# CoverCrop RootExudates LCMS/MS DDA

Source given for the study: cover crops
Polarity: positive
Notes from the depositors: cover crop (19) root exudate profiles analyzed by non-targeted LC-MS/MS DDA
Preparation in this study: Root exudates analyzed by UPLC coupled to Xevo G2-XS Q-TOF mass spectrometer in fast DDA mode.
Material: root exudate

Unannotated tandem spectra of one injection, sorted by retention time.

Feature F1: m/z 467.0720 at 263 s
above 30% of base peak	114.101 120.087 201.091 328.128 337.666 385.971 449.086
5-30%	58.070 84.079 84.089 126.101 128.072 156.076 162.097 167.031 197.126 207.060 230.080 234.075 313.984 378.060 422.266

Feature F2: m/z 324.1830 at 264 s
above 30% of base peak	112.112 225.018
5-30%	91.053 106.068 108.085 109.986 123.080 135.086 137.086 155.995 163.039 176.108 215.083 222.025 225.028 248.145 249.140 250.021 267.117 267.130 267.147 289.135

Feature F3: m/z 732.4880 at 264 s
above 30% of base peak	732.495
below 5%	175.130 181.090 418.151 433.121 435.180 436.162 440.226 466.233 466.660 470.294 542.146 583.731 592.142 593.023 607.271 638.315 652.343 677.785 712.205 714.234 715.331

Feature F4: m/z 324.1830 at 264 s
above 30% of base peak	112.110 112.118 225.022 249.138
5-30%	83.089 109.067 110.099 123.075 123.086 153.094 155.990 163.112 168.084 169.075 195.095 208.120 243.030 248.134 250.019 263.172 266.153 267.154

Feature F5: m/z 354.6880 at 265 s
above 30% of base peak	70.066 112.113 183.152 211.147 306.221
5-30%	72.085 86.060 86.097 113.115 116.070 147.078 173.029 211.110 212.160 220.062 225.144 227.138 255.142 307.224 308.191 324.231 324.246

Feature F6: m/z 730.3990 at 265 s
above 30% of base peak	157.112 205.055 299.153 369.209 383.136 400.123 431.227 485.217 516.277 725.024

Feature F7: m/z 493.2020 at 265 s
above 30% of base peak	86.104 187.107 214.114 215.105 336.225 348.242 435.224
5-30%	86.093 143.126 171.026 187.120 246.167 265.105 293.143 293.159 297.096 310.087 362.162 417.168 431.192 435.187 453.070

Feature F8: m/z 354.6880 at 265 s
above 30% of base peak	112.112 183.149 211.142
5-30%	68.052 70.062 70.067 86.057 86.064 86.095 86.102 100.114 113.115 142.057 185.134 211.154 212.151 237.107 306.221 308.198 324.233 337.167 338.232

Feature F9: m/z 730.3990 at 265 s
above 30% of base peak	730.410
below 5%	311.078 367.339 387.062 462.210 484.191 486.215 487.317 553.193 572.840 606.685 692.748 697.211 714.297

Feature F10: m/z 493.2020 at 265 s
above 30% of base peak	120.066 130.051 187.108 215.098 256.051 292.104 293.147 331.123 336.217 352.177 403.125 404.173 453.122 463.132 475.224 476.291
5-30%	123.079 276.028 307.046 334.161 429.169 447.118

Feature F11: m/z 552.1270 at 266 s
above 30% of base peak	358.098
5-30%	112.096 114.091 133.059 146.059 169.055 198.085 207.066 216.112 232.099 275.055 295.142 300.090 306.148 316.081 354.086 354.115 358.283 406.658 411.145 412.121 423.757

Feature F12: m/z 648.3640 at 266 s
above 30% of base peak	89.061 133.085 155.074 199.108 331.185 631.347 631.368
5-30%	87.048 135.109 173.081 177.117 192.066 221.146 244.130 287.147 288.072 288.167 587.328 602.990 619.280 632.370 648.362
